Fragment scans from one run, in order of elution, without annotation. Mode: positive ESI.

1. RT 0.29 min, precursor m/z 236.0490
70.963 23
89.963 18
97.005 20
100.967 21
102.972 26
106.992 23
107.010 27
117.957 22
125.001 100
131.037 24
132.998 19
134.988 40
137.008 33
137.039 25
139.028 24
148.018 41
148.991 24
149.019 17
150.965 25
152.997 26
153.959 28
158.978 18
159.975 16
162.969 24
175.019 26
175.031 18
176.023 23
176.987 42
177.009 26
192.981 22
193.031 66
194.997 35
195.020 19
196.034 18
219.006 19
231.953 20

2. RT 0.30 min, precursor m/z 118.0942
96.009 74
100.092 18
102.053 51
105.039 100
106.919 92

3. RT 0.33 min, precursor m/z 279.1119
100.967 11
118.945 21
121.030 10
121.039 8
133.993 6
135.942 10
135.969 12
136.956 21
144.958 14
148.992 24
149.025 100
153.955 48
154.090 6
154.966 17
156.997 8
158.974 33
162.967 14
173.050 14
176.984 77
176.997 20
177.006 7
177.984 14
178.999 17
183.036 14
195.997 17
201.047 13
203.000 15
205.011 9
210.929 6
218.020 9
219.033 13
219.057 13
221.014 17
226.897 14
236.034 10
238.051 31

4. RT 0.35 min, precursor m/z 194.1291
102.949 13
107.046 24
117.919 5
119.952 10
120.025 4
120.065 5
123.039 14
134.004 10
135.044 100
136.050 7
138.062 14
138.075 12
141.960 7
159.117 10
175.027 10
186.801 5
194.126 32

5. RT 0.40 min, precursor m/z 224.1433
79.054 14
90.875 3
91.056 79
93.071 30
94.073 12
94.989 14
103.052 25
103.058 21
109.005 6
115.051 10
119.959 11
121.063 40
121.083 13
121.099 14
123.028 5
123.067 13
148.963 9
149.023 20
152.997 12
157.167 5
162.091 10
163.035 12
165.055 100
165.071 28
165.208 5
166.059 34
166.166 4
168.924 8
171.888 4
171.960 5
175.225 3
179.125 12
183.914 7
213.048 8
216.921 27
222.114 10

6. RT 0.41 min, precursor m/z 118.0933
77.238 52
87.526 100
91.547 24

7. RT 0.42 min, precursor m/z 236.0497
89.940 15
101.951 21
106.991 21
108.958 25
117.931 32
117.959 20
120.028 27
120.957 21
125.003 100
132.987 19
135.966 18
136.951 14
148.995 26
149.028 20
152.999 25
153.026 22
153.955 26
158.995 21
162.820 19
163.967 20
165.033 15
172.979 15
175.015 26
176.983 56
176.997 31
177.010 24
177.990 26
178.002 21
183.180 15
187.934 24
193.032 97
194.993 45
203.132 20
211.040 31
211.944 28
234.071 19

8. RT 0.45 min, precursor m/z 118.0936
72.953 36
96.968 73
102.055 82
105.935 100

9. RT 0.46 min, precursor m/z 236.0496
96.940 12
97.006 16
106.992 20
117.936 19
118.912 19
119.109 7
120.962 20
125.004 54
126.007 24
132.984 17
132.994 52
133.951 14
135.944 13
135.966 20
136.955 10
137.035 18
151.980 19
152.998 44
153.956 35
159.979 17
161.987 22
163.977 16
175.019 37
175.029 36
176.982 100
183.956 25
186.939 18
190.996 18
192.990 27
193.030 50
194.995 56
196.000 20
196.931 14
208.955 12
209.145 8
233.067 20

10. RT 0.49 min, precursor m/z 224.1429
79.053 20
91.053 26
91.059 26
93.069 54
93.858 4
95.081 8
103.051 4
107.051 10
107.063 9
118.040 7
119.049 21
120.050 7
121.064 41
122.074 9
122.160 4
125.006 11
136.992 8
144.967 7
145.909 6
146.146 11
150.050 8
153.009 6
160.970 10
165.054 100
166.057 16
166.938 4
169.795 3
172.014 8
179.962 9
184.964 9

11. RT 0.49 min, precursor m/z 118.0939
76.405 33
78.466 33
84.008 100
104.527 39
115.722 56

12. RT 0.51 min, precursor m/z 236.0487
106.991 22
108.961 11
111.041 12
115.026 11
125.003 100
130.924 12
131.976 11
132.957 12
133.063 11
135.082 13
136.987 14
143.016 11
146.088 12
147.024 14
148.987 15
153.951 26
154.005 12
154.965 16
154.975 14
156.979 25
158.976 10
160.006 11
167.045 12
169.006 12
174.982 10
175.019 12
176.980 36
183.066 10
186.949 10
191.975 13
192.983 15
193.028 48
194.993 35
196.066 12
205.965 12
210.982 12

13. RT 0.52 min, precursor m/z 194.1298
72.942 25
89.037 22
92.900 21
107.052 87
125.002 18
131.949 17
132.958 23
134.842 8
135.048 100
135.968 23
136.109 10
137.035 22
137.175 6
138.061 14
139.062 21
149.095 21
157.985 6
171.012 6

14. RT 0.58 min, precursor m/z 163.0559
89.037 27
93.066 23
94.073 21
99.029 52
100.022 13
102.971 21
103.025 29
105.033 30
117.041 84
117.896 11
119.055 11
121.067 17
121.080 30
123.005 25
129.100 24
132.964 21
135.051 100
136.052 52
136.967 20
144.842 8
145.072 27
146.029 26
147.089 11
150.954 21
163.058 51

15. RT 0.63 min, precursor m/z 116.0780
79.091 11
86.060 65
97.072 80
97.081 44
97.095 54
116.077 100

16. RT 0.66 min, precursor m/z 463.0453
122.925 16
124.921 15
181.964 28
206.883 36
208.883 25
208.898 29
208.971 32
209.011 100
210.005 10
210.970 7
211.003 15
211.015 9
212.851 82
213.075 13
214.853 10
223.068 9
231.990 18
232.019 6
236.076 12
251.033 35
252.046 8
252.073 36
266.173 9
278.950 9
291.972 14
292.843 21
292.925 6
292.934 7
292.967 22
293.969 13
294.957 13
294.968 13
322.021 7
325.013 6
334.772 7
379.022 9

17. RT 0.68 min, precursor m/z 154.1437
81.045 10
83.061 13
93.046 14
95.060 100
96.063 14
98.986 5
109.073 6
110.070 49
122.071 20
136.088 8
137.094 20
137.117 3
152.121 5

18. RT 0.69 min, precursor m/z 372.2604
84.047 22
84.082 22
95.060 45
110.072 25
118.019 26
125.006 25
130.056 42
131.066 24
136.027 32
137.021 22
143.027 25
147.077 58
147.090 32
154.132 61
155.148 23
156.080 28
159.084 25
171.016 29
175.124 27
176.124 24
187.138 22
198.124 100
198.143 32
223.982 22
225.068 72
226.159 25
264.121 38
268.181 25
269.893 40
282.148 28
308.171 23
312.142 28
324.260 29
327.203 48
330.161 22
372.257 24

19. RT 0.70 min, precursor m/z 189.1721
84.081 84
85.085 12
90.052 7
100.074 11
110.023 10
112.072 10
113.978 3
114.091 20
116.066 7
116.081 11
120.947 9
121.077 8
121.969 17
123.011 10
123.044 3
125.076 7
126.090 13
126.123 9
128.068 12
129.148 10
130.087 100
131.088 22
143.119 8
145.109 8
152.062 7
165.037 9
171.172 8
177.070 3
178.090 6
187.108 10

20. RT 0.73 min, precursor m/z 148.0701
84.045 100
85.029 5
85.048 6
102.055 12
130.050 14

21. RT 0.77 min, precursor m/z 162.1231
85.028 26
98.061 9
102.092 44
103.038 100
103.094 4
104.042 11
121.050 6

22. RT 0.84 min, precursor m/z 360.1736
84.085 3
85.028 76
85.037 16
85.087 3
86.028 5
91.039 11
97.028 26
109.030 6
116.069 11
127.039 29
129.053 6
145.048 100
146.048 7
147.064 10
147.075 7
163.060 63
164.062 6
165.076 12
181.072 8
183.085 39
246.095 4
289.085 3
325.110 14
325.138 4

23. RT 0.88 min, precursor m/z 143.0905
97.076 100
98.080 10
101.070 6

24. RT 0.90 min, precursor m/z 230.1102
94.051 4
96.079 5
100.024 3
104.109 5
126.052 4
127.032 44
142.086 6
144.064 6
158.079 5
168.064 4
172.059 26
185.093 4
186.076 100
186.105 13
186.118 4

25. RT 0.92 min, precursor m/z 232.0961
96.081 4
127.033 10
140.074 5
142.086 6
158.080 4
168.066 6
172.061 29
186.077 100
187.079 12

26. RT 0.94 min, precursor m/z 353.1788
81.033 14
84.080 11
122.056 8
136.062 8
147.072 10
148.049 8
150.063 7
166.079 7
174.076 51
176.071 8
191.104 24
191.113 14
202.119 7
207.112 10
208.060 29
220.059 8
225.127 7
229.162 8
236.152 22
236.155 16
237.155 10
248.773 8
251.101 8
256.088 17
269.111 41
269.122 35
269.134 25
270.147 7
299.127 10
312.145 8
316.106 7
316.144 7
317.132 100
318.134 13
335.130 12
335.151 20

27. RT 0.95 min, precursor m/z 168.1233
78.086 11
81.053 28
82.049 26
96.044 28
107.049 8
109.041 19
112.054 26
120.080 12
121.083 24
131.000 22
131.970 23
136.822 8
138.098 20
140.964 16
141.055 16
146.993 28
152.069 21
153.089 100
153.115 24
156.029 9
162.005 22
165.067 17
166.083 22

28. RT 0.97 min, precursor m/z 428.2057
88.030 4
97.030 21
98.058 8
116.069 4
128.068 10
133.065 4
136.063 21
136.081 6
139.059 5
143.035 4
144.067 4
145.069 6
148.103 4
160.068 4
162.073 9
177.000 10
182.087 5
197.034 4
204.091 4
230.102 21
230.122 4
246.100 6
248.113 89
248.144 6
249.119 12
266.118 4
266.128 7
293.004 22
324.147 4
348.070 9
392.157 29
393.158 14
410.167 100
410.193 6
410.220 5
411.155 5

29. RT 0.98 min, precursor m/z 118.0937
93.953 36
99.010 100

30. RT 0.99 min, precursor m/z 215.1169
83.059 53
86.038 53
86.063 56
94.064 55
99.046 51
111.057 49
111.084 45
118.942 47
124.903 75
128.055 42
128.963 65
129.071 40
129.121 42
130.052 40
130.068 67
130.982 40
132.078 44
132.977 55
141.043 53
141.068 44
151.089 100
152.122 53
156.069 51
160.091 78
163.000 44
168.105 45
169.104 80
169.131 64
169.145 53
170.072 58
172.096 53
176.983 80
183.079 91
198.078 47
199.100 51
201.093 42

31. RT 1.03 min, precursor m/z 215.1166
84.045 44
85.042 12
86.058 86
87.060 27
90.008 25
100.969 23
103.055 20
114.051 14
121.077 28
125.079 21
126.066 23
126.092 23
128.073 28
129.067 25
136.025 24
140.912 16
141.831 12
142.099 21
144.060 29
146.993 21
151.089 35
153.069 21
157.065 25
168.062 37
169.099 89
174.986 19
176.980 21
198.076 100
198.095 27
198.188 18
200.041 19

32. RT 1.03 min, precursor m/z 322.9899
90.948 20
102.947 20
107.948 24
107.962 24
108.958 30
120.959 26
134.974 55
136.958 16
147.110 21
151.976 28
159.974 20
160.952 34
177.958 46
177.991 100
178.009 37
178.966 29
187.978 45
188.986 28
197.980 28
203.972 67
205.949 39
205.989 60
206.961 34
208.976 24
223.961 28
224.966 44
226.967 15
231.966 90
232.977 31
247.971 15
259.967 18
260.964 22
262.970 15
277.973 23
280.205 15
288.107 30

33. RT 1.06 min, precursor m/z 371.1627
100.075 3
111.054 4
114.026 5
118.085 17
126.051 3
136.070 4
141.043 3
143.029 13
169.063 4
236.083 3
261.133 5
268.074 21
294.114 4
309.136 32
309.156 8
310.140 7
327.148 100
327.191 5
327.202 4
327.207 6
327.213 5
328.151 15
329.151 3
369.254 9

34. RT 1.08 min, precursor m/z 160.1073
72.944 13
84.044 68
85.025 10
87.042 17
90.071 9
96.080 27
98.982 10
113.966 11
114.082 28
114.093 100
123.059 14
132.002 5
132.977 13
136.948 12
136.958 14
148.060 13
148.955 14

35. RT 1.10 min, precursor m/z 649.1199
97.028 46
195.009 3
213.017 3
227.060 3
285.018 3
298.028 4
325.044 100
325.076 7
326.043 12
326.058 4
375.190 4
457.898 3
502.484 4

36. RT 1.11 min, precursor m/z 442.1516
97.028 31
118.086 100
118.109 5
119.092 7
150.058 4
152.055 5
165.116 4
213.014 17
290.089 4
325.045 22
325.079 4
326.040 3
338.098 3
379.143 14
380.139 5
397.129 3
397.155 40
398.158 8

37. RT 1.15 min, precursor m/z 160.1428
72.941 7
84.044 100
84.064 15
84.082 4
85.029 11
87.043 4
88.967 5
98.985 6
101.059 58
101.900 5
102.062 8
105.072 8
112.076 12
112.090 7
112.952 7
113.066 8
114.985 8
116.072 31
116.973 6
118.945 4
119.070 4
119.842 7
120.025 6
145.053 11
145.065 6
147.128 3
158.101 10

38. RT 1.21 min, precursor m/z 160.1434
81.068 22
84.044 23
84.918 8
98.987 41
101.060 100
102.062 63
110.887 10
114.054 30
114.091 29
118.944 20
118.957 22
130.052 20
135.941 24
136.953 18
139.934 7
149.000 28
150.955 17
158.101 44

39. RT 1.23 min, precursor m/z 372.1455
118.087 8
143.027 10
143.047 4
181.042 4
182.075 3
223.054 20
234.125 3
236.086 6
269.057 10
310.122 36
310.145 4
311.129 4
328.134 100
328.190 5
329.120 6
329.133 7
329.147 5

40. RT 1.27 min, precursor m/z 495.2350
99.049 11
118.089 21
121.076 20
127.041 11
143.030 28
165.075 49
165.090 18
166.095 11
169.066 14
170.064 11
171.094 11
183.091 56
198.046 11
201.095 30
202.097 9
208.029 11
211.064 10
246.076 29
246.091 100
248.085 26
249.121 11
279.112 12
295.973 10
297.112 14
297.130 13
313.106 11
319.123 10
359.035 10
374.950 10
429.185 9
433.199 21
433.212 28
434.216 19
451.214 69
452.208 28
453.217 15
